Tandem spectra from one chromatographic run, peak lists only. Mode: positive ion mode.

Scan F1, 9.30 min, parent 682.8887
129.1015;2%,370.2333;3%,672.3998;2%,679.8834;62%,680.3852;46%,680.8869;24%,681.3850;7%,682.8922;100%

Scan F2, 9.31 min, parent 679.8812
129.1018;2%,196.1318;1%,214.1426;2%,253.1555;2%,271.1713;1%,324.2261;1%,370.2326;5%,483.3141;2%,565.3328;1%,565.8300;1%,573.8164;1%,628.8625;2%,629.3694;1%,631.3535;1%,648.8589;2%,649.3682;2%,650.8671;1%,657.8625;2%,658.3708;1%,658.8782;1%,660.8788;1%,670.8749;2%,671.3803;2%,671.8940;3%,672.3992;3%,672.8967;3%,673.8949;1%,679.8839;100%

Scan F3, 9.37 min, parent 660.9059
129.1018;21%,157.0965;5%,186.1490;14%,187.1069;8%,196.1331;10%,214.1434;26%,253.1544;41%,254.1564;8%,270.1815;7%,271.1646;24%,324.2273;6%,329.1819;19%,342.2383;41%,343.2420;10%,370.2334;100%,371.2371;20%,428.2503;8%,483.3168;50%,484.3200;15%,525.8338;9%,554.3427;28%,554.8438;18%,555.3456;6%,596.4026;8%,642.3806;5%,651.9052;12%,652.4051;9%,660.9109;16%

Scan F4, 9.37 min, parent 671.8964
129.1024;13%,143.1162;7%,186.1487;19%,196.1314;9%,214.1438;25%,253.1533;22%,254.1575;7%,270.1808;6%,271.1642;16%,342.2387;29%,370.2330;57%,371.2374;15%,483.3167;31%,484.3167;8%,487.2876;13%,487.7897;8%,536.8259;15%,537.3295;6%,556.3311;6%,565.3330;34%,565.8347;22%,566.3346;5%,572.3370;6%,628.8693;6%,641.3848;8%,662.8964;12%,663.3922;5%,671.9013;100%

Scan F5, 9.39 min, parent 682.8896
252.2661;2%,253.1571;4%,270.2803;6%,370.2306;3%,437.1921;3%,501.3127;2%,657.8698;3%,665.3576;2%,665.8561;2%,670.8830;2%,672.4039;3%,679.8845;66%,679.9918;2%,680.3863;43%,680.8854;20%,681.3881;10%,682.8913;100%

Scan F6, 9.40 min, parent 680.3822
116.0675;5%,119.0830;9%,129.1000;9%,175.0325;7%,186.1478;9%,196.1350;12%,214.1462;6%,252.2687;10%,253.1526;10%,270.2787;9%,277.1797;5%,285.1780;5%,290.2093;6%,350.0990;6%,373.7113;6%,415.2088;7%,437.1920;14%,438.1978;7%,443.2472;5%,495.2685;6%,556.3093;6%,582.6949;5%,648.8647;8%,658.3760;5%,660.8818;8%,662.3155;6%,674.3979;6%,680.3852;100%

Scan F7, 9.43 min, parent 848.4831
120.0800;8%,155.1180;5%,183.1122;6%,190.1235;2%,217.1542;2%,218.1178;5%,282.1813;5%,301.1549;13%,302.1578;3%,319.1645;4%,330.1805;3%,381.2493;3%,399.2594;5%,401.2549;2%,418.2336;2%,420.2273;8%,437.1923;5%,448.2236;7%,466.2318;4%,512.2858;2%,611.3546;9%,612.3560;4%,629.3641;12%,630.3665;5%,749.4182;6%,750.4231;2%,846.4701;3%,848.4834;100%

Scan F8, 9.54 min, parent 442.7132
144.0807;14%,173.1262;4%,190.1223;5%,192.0937;10%,193.0975;4%,195.0106;4%,203.0851;16%,204.0905;14%,205.1019;12%,206.1033;6%,207.1171;4%,220.0877;100%,221.0921;15%,231.0807;10%,232.0837;5%,235.1109;24%,236.1172;7%,242.0851;8%,255.0756;5%,261.0594;9%,263.1067;17%,275.0757;8%,277.0515;5%,293.0862;10%,319.6649;5%,337.0755;5%,338.0724;4%,355.0828;7%

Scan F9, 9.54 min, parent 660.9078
205.1016;28%,214.1450;17%,220.0881;22%,221.0943;11%,253.1543;63%,263.1028;10%,267.1718;10%,271.1623;12%,281.1166;26%,329.1811;13%,342.2398;35%,370.2328;100%,371.2359;18%,384.2491;12%,386.1847;10%,428.2523;12%,445.3550;10%,449.7227;20%,450.2251;14%,457.7034;16%,458.7156;10%,483.3188;54%,484.3219;12%,525.2267;12%,525.7428;10%,554.3400;13%,651.9019;12%,660.9161;25%

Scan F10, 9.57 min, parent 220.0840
165.0702;9%,189.0698;13%,190.0770;14%,191.0854;100%,192.0914;34%,193.0954;5%

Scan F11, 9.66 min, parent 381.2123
117.0692;6%,130.0854;5%,131.0850;16%,132.1011;100%,133.1047;8%,211.1492;4%,303.0992;5%,314.2483;4%,332.2595;4%,360.2533;14%,361.2567;5%,378.2646;10%,379.2687;3%

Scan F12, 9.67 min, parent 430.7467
120.0797;89%,121.0832;8%,169.1333;23%,171.1496;7%,190.1225;99%,191.1254;17%,197.1281;16%,199.1446;10%,203.1180;8%,217.1547;30%,218.1175;40%,219.1198;7%,221.1274;7%,231.1143;7%,254.1876;7%,272.1959;5%,296.1978;11%,301.1548;100%,302.1574;20%,302.1851;10%,314.2070;7%,317.6851;5%,318.1844;5%,319.1656;10%,330.1805;10%,331.6837;8%,418.2341;6%,420.2286;11%

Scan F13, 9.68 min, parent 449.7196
95.0844;3%,129.1024;5%,202.0634;4%,281.1160;3%,311.2587;41%,312.2599;9%,327.6501;13%,328.1535;4%,328.6501;5%,337.1729;4%,341.1583;3%,350.6562;21%,351.1543;4%,351.6525;3%,377.1849;18%,377.6898;8%,400.1888;66%,400.6915;30%,401.1860;5%,434.3409;4%,439.6862;4%,442.2788;3%,442.7238;3%,443.6893;5%,444.0182;7%,445.6897;3%,446.0201;6%,449.7228;100%

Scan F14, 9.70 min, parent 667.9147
143.1174;20%,171.1124;9%,186.1492;10%,187.1079;8%,196.1328;16%,214.1442;20%,267.1706;91%,268.1741;12%,285.1814;49%,286.1845;8%,329.1824;17%,356.2548;31%,357.2575;10%,384.2495;100%,385.2520;18%,428.2501;7%,497.3330;36%,498.3358;11%,525.8326;7%,526.3354;6%,561.3508;27%,561.8525;11%,562.3555;6%,610.4174;6%,642.3836;4%,658.9140;6%,659.4141;6%,667.9188;13%

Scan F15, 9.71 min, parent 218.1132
115.0533;3%,116.0588;3%,117.0693;4%,135.1353;3%,141.0181;3%,142.0415;5%,143.0499;3%,159.0327;3%,165.0685;12%,176.9944;5%,178.0028;4%,189.0437;3%,189.0755;6%,191.0855;100%,192.0903;32%,193.0953;6%,202.0789;7%,203.0814;5%

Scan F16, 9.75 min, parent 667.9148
132.1013;6%,143.1170;17%,171.1136;7%,186.1490;6%,187.1071;8%,196.1338;16%,214.1437;16%,267.1704;69%,268.1738;14%,285.1805;55%,329.1817;14%,330.2646;12%,342.2633;12%,356.2543;27%,357.2577;10%,384.2492;100%,385.2511;23%,428.2510;7%,497.3346;40%,498.3382;11%,525.8322;8%,526.3331;7%,561.3515;24%,561.8521;12%,610.4168;6%,658.9161;6%,659.4130;6%,667.9166;12%

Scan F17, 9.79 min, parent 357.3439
95.0837;9%,97.1002;8%,109.0999;5%,110.9762;4%,116.0138;4%,129.1013;11%,130.0842;4%,132.1001;7%,155.1121;4%,187.1119;5%,191.1173;4%,192.0963;5%,197.1286;4%,203.0832;4%,205.0992;17%,210.0808;5%,220.0879;25%,221.0905;5%,226.2524;100%,227.2557;32%,235.1088;4%,244.2631;50%,245.2660;10%,266.2848;6%,313.2612;4%,337.1143;5%,354.3080;8%,355.2999;6%

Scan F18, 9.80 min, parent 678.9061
132.1016;12%,186.1484;8%,196.1326;5%,214.1426;7%,267.1691;23%,281.1858;18%,285.1820;14%,296.2583;5%,299.1968;5%,324.2536;26%,325.2541;7%,338.2662;27%,339.2656;6%,342.2642;100%,343.2683;14%,356.2516;8%,364.2448;17%,384.2480;32%,385.2550;9%,398.2666;19%,399.2680;11%,497.3336;7%,511.3533;5%,536.8207;6%,537.3255;5%,568.3584;7%,572.8419;5%,678.9121;15%

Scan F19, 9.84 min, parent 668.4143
114.0536;6%,143.0808;12%,143.1170;29%,169.0959;4%,171.1130;9%,186.1483;15%,187.1080;20%,196.1331;48%,197.1339;5%,214.1437;20%,258.1462;5%,267.1700;100%,268.1735;16%,284.1966;5%,285.1809;37%,286.1857;7%,329.1828;27%,330.1838;5%,356.2531;21%,357.2563;4%,384.2484;60%,385.2526;15%,428.2501;5%,497.3329;12%,498.3353;4%,525.8362;4%,561.3498;6%,561.8506;6%

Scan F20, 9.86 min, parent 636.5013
101.1063;5%,129.1010;100%,130.1039;10%,197.1638;4%,243.1822;49%,244.1832;8%,366.3389;4%,616.3537;3%,636.5048;20%

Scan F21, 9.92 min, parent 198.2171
98.0591;80%,99.9677;10%,100.0737;31%,107.0513;16%,107.0837;14%,108.0517;13%,109.0735;14%,113.9653;13%,115.0524;22%,115.9994;9%,117.0578;10%,124.1117;42%,127.0501;10%,133.9882;9%,135.9678;10%,137.9653;10%,140.9871;17%,141.1382;13%,142.0185;13%,142.1207;10%,143.0859;11%,148.0323;13%,154.0725;100%,155.0656;9%,169.1353;25%,170.1379;10%,182.0815;9%,191.0821;11%

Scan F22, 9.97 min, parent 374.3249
98.0958;6%,101.0589;8%,111.0432;15%,116.1052;12%,129.1006;18%,131.0901;5%,134.0821;6%,143.1193;15%,147.1112;8%,147.1308;9%,148.1160;7%,174.1268;6%,192.0952;7%,195.0412;6%,199.0080;9%,221.0926;6%,235.2018;5%,260.1998;9%,283.8736;7%,288.2718;12%,294.1350;7%,295.6836;6%,315.2798;100%,316.2840;19%,323.1633;5%,336.3257;6%,371.3638;11%,374.3271;23%

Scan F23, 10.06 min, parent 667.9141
143.1175;14%,171.1132;11%,186.1487;14%,196.1334;20%,214.1437;21%,267.1703;91%,268.1745;10%,285.1815;52%,286.1844;11%,329.1816;14%,356.2542;31%,357.2569;9%,384.2497;100%,385.2539;14%,428.2536;6%,439.3267;6%,497.3324;43%,498.3323;12%,525.8324;9%,526.3354;6%,552.4124;19%,561.3505;17%,561.8527;16%,610.4183;7%,642.3813;7%,658.9119;7%,659.4156;6%,667.9192;12%

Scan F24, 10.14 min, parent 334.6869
95.0847;46%,119.0838;26%,120.0798;19%,129.1028;69%,130.0866;25%,139.0870;19%,147.1123;25%,155.0089;19%,167.1018;20%,171.0513;21%,179.9619;20%,185.1677;35%,213.1620;19%,218.0993;20%,227.1238;36%,234.1451;19%,239.1500;19%,253.1259;26%,260.1981;24%,287.1792;21%,295.6827;68%,296.1837;23%,304.6882;100%,305.1866;44%,305.6962;24%,312.6776;20%,313.6942;70%,321.6814;21%

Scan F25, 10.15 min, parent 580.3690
148.0605;4%,185.1660;4%,188.0687;4%,213.1607;9%,233.1644;5%,261.1606;16%,303.1005;36%,303.1273;5%,304.2272;10%,307.8960;4%,313.6903;5%,326.2439;12%,360.2281;4%,374.2420;13%,418.3073;3%,427.3012;4%,428.2961;4%,445.3187;8%,473.3131;5%,487.3239;5%,542.0550;3%,558.4014;4%,567.1924;4%,575.3979;10%,576.3998;100%,577.4018;29%,578.4032;4%,578.4515;4%

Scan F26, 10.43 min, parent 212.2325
97.9677;7%,98.0592;100%,98.9745;6%,99.0890;9%,100.0416;10%,101.9723;7%,112.0273;7%,114.0443;8%,114.0900;17%,115.0752;7%,127.0825;7%,127.9803;5%,130.0618;10%,130.9580;6%,134.9437;6%,138.1273;38%,140.1057;5%,153.0624;8%,154.0738;22%,166.1196;11%,167.0632;7%,169.0994;6%,170.0686;6%,174.1186;7%,183.1515;17%,186.0884;7%,191.0856;8%,202.0793;6%

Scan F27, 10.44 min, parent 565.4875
112.0754;3%,129.1018;5%,132.1012;3%,175.0335;3%,196.0920;6%,197.1293;7%,203.0838;4%,219.0800;3%,227.1747;8%,254.0662;3%,265.0782;4%,277.0554;3%,294.2396;100%,295.2432;21%,305.0433;4%,351.0918;4%,358.1009;5%,459.3843;3%,489.9434;3%

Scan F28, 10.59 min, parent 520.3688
98.1022;27%,143.1184;21%,143.9731;25%,147.1090;17%,162.9731;19%,175.0322;25%,177.1245;19%,202.0857;19%,203.8626;21%,233.1255;23%,240.1533;18%,267.1106;27%,267.1830;20%,270.2600;21%,304.1058;20%,306.2514;22%,307.2461;23%,333.0727;30%,352.7646;24%,376.4156;22%,380.2383;20%,400.2590;19%,403.3264;18%,441.2990;51%,455.0170;19%,471.9394;19%,517.3355;30%,520.3754;100%

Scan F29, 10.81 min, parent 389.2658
95.0675;14%,100.0322;11%,108.0764;16%,110.9739;10%,116.0698;10%,127.9795;10%,129.0999;13%,132.1006;22%,136.9767;10%,139.1136;12%,149.0230;17%,170.0505;19%,175.0326;19%,196.0946;10%,223.0648;12%,238.2484;10%,251.0058;10%,269.0001;10%,279.0956;15%,279.1939;100%,280.1940;14%,299.1797;11%,318.7615;10%,320.2585;66%,353.1894;14%,384.2533;11%,384.2933;10%,387.2926;10%

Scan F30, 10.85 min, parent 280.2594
95.0840;49%,96.0874;5%,97.0997;13%,109.0995;20%,111.1141;6%,123.1155;11%,142.0402;4%,142.1585;4%,143.0494;4%,149.0233;14%,178.0780;5%,190.0771;6%,191.0851;57%,192.0932;100%,193.0966;17%,202.0777;13%,203.0849;25%,204.0919;14%,205.1008;11%,219.0809;8%,220.0877;69%,221.0915;15%,224.2364;5%,231.0819;4%,235.1127;6%,238.2526;44%,239.2570;7%,280.2628;9%

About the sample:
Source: Photorhabdus or Xenorhabdus
Mass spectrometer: impact
Preparation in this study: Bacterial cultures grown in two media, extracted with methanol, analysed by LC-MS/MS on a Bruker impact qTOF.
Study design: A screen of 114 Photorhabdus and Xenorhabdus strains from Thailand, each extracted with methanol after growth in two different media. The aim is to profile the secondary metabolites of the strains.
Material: bacterial culture extract
Method: Bruker impact qTOF LC-MS/MS
Extract: methanol
Title: PhotoXeno Thai screen
Keywords: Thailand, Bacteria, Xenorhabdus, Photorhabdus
